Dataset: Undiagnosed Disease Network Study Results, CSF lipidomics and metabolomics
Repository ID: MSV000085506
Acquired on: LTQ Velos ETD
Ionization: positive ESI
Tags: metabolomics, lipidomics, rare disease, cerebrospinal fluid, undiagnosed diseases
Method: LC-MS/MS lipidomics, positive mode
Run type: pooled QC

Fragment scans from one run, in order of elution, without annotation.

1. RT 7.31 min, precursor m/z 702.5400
177.101   21
265.158   21
415.307   31
459.364   29
503.278   999
617.427   30
643.475   25
684.432   69
685.479   356

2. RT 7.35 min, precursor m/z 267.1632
95.112   90
111.100   53
123.122   325
169.062   408
183.132   144
185.092   66
189.202   59
191.123   74
197.237   92
203.178   139
207.090   139
209.172   245
211.217   214
221.184   71
225.195   153
231.197   104
235.164   63
249.136   999

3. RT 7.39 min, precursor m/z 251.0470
113.101   55
123.082   258
125.080   63
149.130   58
151.162   53
163.077   146
167.145   46
175.141   54
187.105   88
191.174   201
193.113   194
195.134   75
205.128   183
207.248   48
209.117   355
215.100   129
223.225   94
233.073   999

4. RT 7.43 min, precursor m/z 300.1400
127.159   29
168.909   41
170.108   53
195.224   36
211.246   33
215.102   42
229.171   27
236.081   26
240.182   115
241.082   39
242.141   39
248.022   30
254.271   999
259.252   29
265.125   24
271.287   23
282.188   581
283.136   768

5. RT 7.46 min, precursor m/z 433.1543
159.072   34
187.158   22
215.156   130
223.078   106
245.007   131
271.219   68
279.140   319
321.052   344
335.191   427
377.071   999
377.777   27
433.154   942

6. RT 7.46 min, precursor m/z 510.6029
133.084   60
134.091   44
150.086   26
162.111   93
163.117   486
164.123   325
191.090   418
191.112   20
192.096   999
193.102   364
209.123   29
210.129   733
211.133   28

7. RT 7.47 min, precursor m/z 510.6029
150.064   21
162.098   34
163.108   127
164.126   34
191.081   165
192.107   369
193.118   142
210.131   999
211.110   74
454.126   38
490.680   38
493.451   34

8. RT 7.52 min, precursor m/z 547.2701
320.057   36
387.177   21
459.230   22
487.418   110
488.579   39
489.324   29
491.106   999
502.845   26
511.374   64
528.507   109
529.396   346
530.331   343
530.961   45

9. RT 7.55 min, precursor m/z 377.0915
159.065   25
195.206   44
215.151   74
223.075   96
279.081   439
321.026   999
359.243   55

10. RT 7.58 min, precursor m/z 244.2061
122.005   37
144.922   90
163.062   221
167.139   449
168.003   56
169.151   162
185.102   67
193.864   56
200.059   98
202.243   49
208.026   38
209.047   153
212.184   40
217.149   69
226.160   999
227.141   719
229.176   31
230.221   63

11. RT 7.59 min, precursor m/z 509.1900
117.010   19
133.084   24
147.117   27
162.111   108
163.117   162
164.123   50
190.084   42
191.090   248
191.112   12
192.096   269
193.102   56
209.123   202
210.129   200
223.052   16
239.047   12
321.029   124
453.123   38
509.186   999

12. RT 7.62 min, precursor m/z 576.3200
349.253   669
491.240   176
499.211   133
514.003   126
515.090   170
516.220   446
517.286   245
518.401   591
519.310   142
520.165   202
531.690   176
539.967   139
541.128   248
545.780   129
557.578   409
558.378   547
559.410   999
567.215   169

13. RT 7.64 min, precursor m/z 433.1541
159.199   26
215.144   117
223.118   100
245.100   98
271.211   76
279.118   321
321.025   285
326.770   36
335.140   550
377.089   999
415.310   35

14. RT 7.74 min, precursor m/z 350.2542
115.094   139
117.073   35
133.105   71
135.084   36
143.089   152
144.121   20
171.120   999
218.157   79
350.254   93

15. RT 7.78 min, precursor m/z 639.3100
337.025   32
338.027   31
393.087   52
394.090   78
395.092   71
470.121   21
471.124   32
525.179   28
526.184   172
527.187   311
581.246   24
582.247   282
583.250   999
639.313   147

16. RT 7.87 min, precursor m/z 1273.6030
97.103   32
118.003   30
147.040   29
148.179   28
194.974   29
333.361   39
337.024   55
377.156   33
393.089   87
432.059   31
447.748   28
525.177   341
526.162   67
581.244   999
637.308   235
669.309   31
738.850   30
1156.200   30

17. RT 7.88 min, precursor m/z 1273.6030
469.073   22
525.137   119
581.213   382
637.266   999
637.954   22

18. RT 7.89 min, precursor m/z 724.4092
439.326   124
449.028   93
514.378   94
596.675   88
606.611   77
607.656   90
637.325   310
638.393   999
647.636   77
664.646   129
665.433   102
688.054   106
689.450   171
693.391   96
698.839   105
706.765   538
707.546   316
713.213   138

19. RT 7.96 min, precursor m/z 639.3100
337.024   25
338.027   35
339.029   27
393.087   48
394.091   79
395.092   69
470.120   25
471.125   31
525.174   31
526.185   137
527.187   287
582.247   226
583.250   999
639.313   139

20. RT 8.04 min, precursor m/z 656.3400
439.376   20
596.399   47
598.323   24
599.259   34
600.272   210
638.698   106
639.375   999

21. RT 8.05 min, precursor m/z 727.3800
369.185   74
557.208   41
613.270   320
669.334   999
727.386   394

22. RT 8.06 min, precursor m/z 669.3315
181.027   211
189.032   37
227.048   37
245.094   86
283.110   134
313.121   324
339.173   31
353.189   27
369.184   999
383.199   32
501.146   45
557.208   537
613.271   821
669.334   321

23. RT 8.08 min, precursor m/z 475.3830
133.084   34
134.090   29
149.079   30
150.085   33
162.111   234
163.117   438
190.084   76
190.106   21
191.090   922
191.113   22
192.096   999
208.116   60
209.123   617
428.373   31
429.378   63

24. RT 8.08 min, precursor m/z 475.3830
162.129   31
163.131   66
190.102   35
191.083   250
192.069   233
208.142   106
209.106   999
428.420   92
429.350   134
456.409   199
457.382   323

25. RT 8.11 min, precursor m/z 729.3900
254.194   39
313.121   53
369.182   258
370.187   290
432.794   42
519.268   37
557.206   90
558.210   179
559.214   56
562.134   40
613.271   205
614.273   789
615.276   359
633.286   41
638.217   49
669.338   101
670.337   999
671.339   561

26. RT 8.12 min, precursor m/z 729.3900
669.294   159
670.320   999
671.317   185
729.379   20

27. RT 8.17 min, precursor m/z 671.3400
181.026   270
182.030   58
245.094   94
283.110   105
284.113   98
313.120   256
314.124   262
315.126   84
369.183   699
370.186   993
371.189   360
557.207   152
558.210   582
559.213   373
613.270   119
614.273   999
615.276   805
671.339   444

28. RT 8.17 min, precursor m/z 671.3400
369.234   46
370.188   66
558.234   64
559.228   37
613.690   245
614.385   999
615.216   601

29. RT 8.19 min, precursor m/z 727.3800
105.083   25
180.828   24
223.180   26
254.244   26
269.306   30
277.248   25
291.707   29
369.181   94
447.932   24
518.618   32
576.605   27
613.270   371
669.333   999
680.270   33
684.538   30
727.387   333

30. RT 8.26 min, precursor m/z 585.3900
92.994   22
104.107   28
133.086   999
134.090   145
163.111   33
177.112   332
178.116   64
195.123   29
219.174   873
220.178   946
221.139   47
221.181   362
283.174   48
317.851   20
327.203   36
371.228   275
372.231   115
528.858   20

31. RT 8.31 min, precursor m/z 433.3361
133.108   69
134.091   31
136.106   33
162.111   188
163.095   38
163.117   627
164.101   40
190.106   35
191.112   87
192.096   40
204.099   61
205.105   999
206.112   907
223.138   580
372.310   61
373.316   219
414.321   27
415.329   37

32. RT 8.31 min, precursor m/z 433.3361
133.104   22
205.123   138
206.114   115
223.093   999
372.335   50
373.307   140
400.363   211
401.322   597
414.354   96
415.378   173

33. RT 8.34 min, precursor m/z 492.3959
274.920   213
311.139   177
357.271   184
361.350   228
407.461   236
432.410   690
433.225   640
434.438   995
435.325   167
439.415   263
446.518   202
447.475   999
455.437   176
457.288   313
464.776   172
473.389   574
474.505   842
475.450   738

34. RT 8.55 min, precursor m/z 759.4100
133.086   78
241.063   70
245.094   75
283.263   574
284.267   196
301.157   29
371.198   61
401.209   999
645.299   32
701.358   512

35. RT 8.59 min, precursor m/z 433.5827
120.081   27
133.083   438
133.108   999
166.087   32

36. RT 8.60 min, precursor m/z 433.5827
133.075   604
166.047   35
167.086   22
415.467   999
416.098   37

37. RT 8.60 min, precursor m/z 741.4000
170.056   251
219.175   721
220.178   459
303.167   236
304.169   115
309.278   88
369.183   50
388.226   40
521.334   472
522.337   999
523.340   165
627.286   146
683.348   451
722.490   49

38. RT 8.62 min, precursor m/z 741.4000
219.145   239
220.143   175
303.110   150
304.165   51
309.226   45
521.364   452
522.309   863
523.285   255
656.430   37
659.441   45
681.638   51
683.296   999
684.345   37
697.230   50
705.455   35
722.432   75
723.522   215
724.467   96

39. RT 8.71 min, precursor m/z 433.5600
114.066   41
133.083   999
133.108   111
244.998   21

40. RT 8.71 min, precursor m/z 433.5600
114.092   45
133.074   999
134.118   23
223.080   42
279.175   44
321.097   64
335.182   62
377.101   154
416.312   25

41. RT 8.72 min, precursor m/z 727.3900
122.006   124
184.073   257
209.081   137
218.811   142
239.190   138
352.041   119
369.183   199
377.804   116
387.725   173
422.726   127
557.210   293
561.285   144
613.272   861
669.329   999
670.339   191
727.389   284

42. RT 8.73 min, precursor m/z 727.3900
438.973   95
597.317   76
613.484   77
642.108   183
644.921   79
666.729   172
667.470   288
668.702   243
669.330   999
670.152   82
671.321   139
683.155   137
691.264   116
695.838   129
697.496   152
708.700   213
709.525   360
710.491   200

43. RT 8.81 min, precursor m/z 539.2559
131.067   56
159.072   476
175.040   167
231.059   314
253.144   175
287.159   29
483.192   999

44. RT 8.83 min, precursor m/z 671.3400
181.026   228
245.094   51
246.097   45
283.109   75
284.113   64
313.120   185
314.124   197
315.126   87
369.183   489
370.186   769
371.189   445
557.204   88
558.210   413
559.213   465
613.267   57
614.273   557
615.276   999
671.339   530

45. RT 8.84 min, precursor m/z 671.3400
283.273   21
369.208   44
370.172   62
371.169   31
558.241   63
559.211   45
613.494   170
614.369   999
615.271   899
653.412   40
654.484   55

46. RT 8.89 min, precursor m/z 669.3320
181.026   177
189.031   30
227.047   31
245.094   75
283.110   121
313.120   320
339.173   31
353.188   25
369.183   999
383.199   30
501.145   35
557.207   551
613.270   888
669.333   382

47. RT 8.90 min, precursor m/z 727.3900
471.266   99
479.273   79
615.683   128
629.494   66
642.306   103
651.319   93
653.336   72
664.205   117
667.292   546
668.396   129
669.475   999
676.763   104
683.334   68
691.405   93
708.509   101
709.492   340
710.583   181
727.386   770

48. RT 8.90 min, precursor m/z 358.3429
116.053   56
145.103   108
151.810   66
240.058   70
252.983   63
257.726   60
299.188   999
302.736   64
317.198   211

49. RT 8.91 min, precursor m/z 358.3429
211.135   42
271.152   72
273.022   46
281.203   90
282.226   53
298.095   133
299.261   525
300.101   99
301.056   97
302.187   51
313.252   80
317.215   166
322.383   67
323.252   166
327.259   43
340.281   264
341.258   999
342.173   43

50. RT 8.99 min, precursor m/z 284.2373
123.128   107
150.858   63
177.077   57
178.161   70
200.073   61
210.104   84
224.126   52
225.162   78
226.257   106
238.242   91
240.259   87
242.178   93
248.162   148
249.203   104
252.194   185
256.270   114
266.210   999
267.236   529

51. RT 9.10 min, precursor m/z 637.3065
165.031   143
229.099   24
239.084   24
241.063   78
297.126   116
337.025   51
353.188   999
393.087   127
469.116   31
525.169   226
525.233   186
581.227   429
581.293   711

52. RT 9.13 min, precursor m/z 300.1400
95.113   29
239.865   24
241.100   24
267.140   33
268.263   42
282.236   187
283.161   999
300.138   581

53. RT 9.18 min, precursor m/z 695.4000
353.188   59
581.279   174
637.342   999
638.348   31
695.395   429

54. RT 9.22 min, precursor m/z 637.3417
165.031   139
229.099   26
239.084   25
241.063   73
297.126   119
337.025   23
353.188   999
393.087   52
525.159   75
525.225   229
581.216   129
581.287   886
637.344   945

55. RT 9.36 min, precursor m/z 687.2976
147.117   24
184.073   27
198.993   313
239.047   32
275.023   26
331.086   347
387.149   836
519.110   194
575.173   940
631.236   999
687.297   178

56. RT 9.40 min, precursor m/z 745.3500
309.143   53
357.143   57
489.321   59
527.665   50
615.368   45
660.214   110
684.664   133
685.432   191
686.381   117
687.468   90
701.155   58
706.575   165
709.397   123
710.336   73
726.212   49
727.512   999
728.570   603
745.350   442

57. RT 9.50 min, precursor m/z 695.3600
161.937   42
184.073   999
185.076   122
200.013   48
222.812   65
289.073   70
397.120   42
397.144   43
457.194   115
463.557   65
513.517   55
521.433   56
616.565   47
637.305   71
676.226   47

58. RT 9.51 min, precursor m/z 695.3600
184.020   696
365.070   266
413.176   198
414.319   207
619.204   136
621.400   299
631.452   210
632.363   148
634.342   173
635.234   789
637.240   999
639.307   209
651.172   229
657.238   142
659.686   185
665.156   174
676.470   157
677.493   676

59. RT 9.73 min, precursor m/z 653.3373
369.192   999
369.828   22
447.219   271
597.340   233
621.394   26

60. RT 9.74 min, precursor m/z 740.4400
184.074   180
216.123   36
243.291   45
369.183   999
447.170   287
597.272   24
621.313   61
653.336   58

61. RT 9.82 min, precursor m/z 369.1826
147.095   21
180.980   549
197.176   26
209.155   26
237.158   38
239.148   24
281.233   46
295.132   58
309.279   135
311.049   38
313.171   45
323.212   43
327.141   21
333.256   35
337.354   24
351.174   218
352.098   22
369.186   999

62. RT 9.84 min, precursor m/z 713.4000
369.287   38
370.152   84
371.275   75
448.292   28
467.488   41
468.526   62
583.339   23
628.034   43
653.330   94
654.449   276
655.434   999
677.326   34
681.361   35
694.994   70
713.391   109

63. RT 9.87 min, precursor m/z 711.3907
369.151   117
653.307   999

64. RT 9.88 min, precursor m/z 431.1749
129.002   21
161.054   810
179.064   171
215.124   34
224.991   418
242.991   55
255.094   47
271.210   24
279.108   61
281.113   25
311.186   75
319.055   375
335.166   176
357.100   39
375.075   999
413.181   46

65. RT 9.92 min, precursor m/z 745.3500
104.108   66
111.068   48
133.086   149
184.073   113
201.206   45
228.072   42
228.238   42
328.663   46
335.296   51
387.145   83
539.341   48
552.339   58
575.173   81
631.236   599
687.298   999
745.347   277

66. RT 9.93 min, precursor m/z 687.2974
147.117   27
198.993   288
239.047   38
245.094   23
275.024   24
331.087   327
387.150   801
519.111   192
575.174   909
631.237   999
687.300   191

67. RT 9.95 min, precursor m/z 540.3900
104.107   367
105.110   150
184.074   999
185.077   379
186.078   250
357.328   22
522.384   114
540.394   285

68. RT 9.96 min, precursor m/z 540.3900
184.037   341
185.051   112
186.031   43
520.517   43
521.428   787
522.378   999

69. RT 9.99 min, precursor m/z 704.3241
184.043   23
560.723   23
561.435   57
569.100   55
648.414   98
673.166   23
686.546   97
687.349   999
688.021   23
695.297   589
696.079   149

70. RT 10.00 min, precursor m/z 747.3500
547.438   35
560.243   38
617.189   73
644.364   45
659.421   44
661.959   40
685.920   42
686.732   39
687.379   151
688.363   356
689.391   999
703.625   47
711.515   69
726.999   40
728.566   56
729.473   262
730.602   78
739.235   123

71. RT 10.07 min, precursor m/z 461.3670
133.084   24
134.090   36
136.106   35
162.111   198
163.095   37
163.117   607
164.101   45
190.106   36
191.112   78
192.096   34
204.099   64
205.105   999
206.111   921
223.138   575
400.340   52
401.347   185
442.352   25
443.361   33

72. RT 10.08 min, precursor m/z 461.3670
163.199   29
204.200   24
205.098   198
206.104   160
222.269   65
223.122   999
289.106   28
303.154   21
400.374   74
401.365   188
428.378   234
429.378   697
442.372   117
443.369   190

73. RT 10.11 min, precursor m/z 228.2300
74.109   31
88.115   77
95.091   70
121.147   35
132.079   34
147.126   30
154.169   36
166.111   36
167.021   50
168.135   88
169.188   85
170.152   109
175.148   313
193.180   774
196.003   48
200.182   39
210.131   280
211.205   999

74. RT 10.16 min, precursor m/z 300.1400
168.052   19
224.971   26
240.086   53
241.203   68
242.197   29
254.154   18
258.139   29
259.138   29
264.251   48
268.267   21
272.270   36
282.219   178
283.158   807
300.138   999
